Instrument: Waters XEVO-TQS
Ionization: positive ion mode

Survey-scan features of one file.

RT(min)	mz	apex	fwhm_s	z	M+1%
0.42	226.117	7.4e6	47	-	-
0.58	368.876	7.3e6	38	-	-
0.58	227.270	6.4e6	32	-	-
0.63	227.910	7.1e6	25	-	-
0.69	225.285	6.3e6	38	-	-
0.74	159.984	6.5e6	28	-	-
0.74	386.928	6.4e6	76	-	-
0.79	144.747	6.3e6	13	-	-
0.79	159.792	6.3e6	16	-	-
0.84	145.003	7.2e6	13	-	-
0.84	141.545	7.2e6	16	-	-
0.84	228.166	6.8e6	25	-	-
1.11	214.722	7.1e6	13	-	-
1.21	346.214	7.3e6	28	-	-
1.21	168.691	6.9e6	32	-	-
1.21	169.011	6.5e6	44	-	-
1.27	162.545	7.3e6	19	-	-
1.27	369.964	7.3e6	22	-	-
1.27	226.822	7.3e6	41	-	-
1.27	241.226	7.2e6	73	-	-
1.27	209.728	7.1e6	41	-	-
1.27	187.065	7.0e6	19	-	-
1.27	369.900	6.9e6	22	-	-
1.27	352.104	6.9e6	16	-	-
1.27	348.647	6.8e6	16	-	-
1.27	232.967	6.7e6	22	-	-
1.27	351.080	6.6e6	16	-	-
1.27	205.887	6.6e6	28	-	-
1.27	242.954	6.4e6	16	-	-
1.27	211.905	6.2e6	28	-	-
1.27	212.097	6.0e6	28	-	-
1.32	167.346	7.3e6	25	-	-
1.32	369.772	7.2e6	32	-	-
1.32	210.561	7.1e6	25	-	-
1.32	252.173	7.0e6	41	-	-
1.32	184.440	7.0e6	51	-	-
1.32	224.581	6.9e6	19	-	-
1.32	187.193	6.2e6	19	-	-
1.37	186.809	6.9e6	38	-	-
1.37	186.873	6.8e6	19	-	-
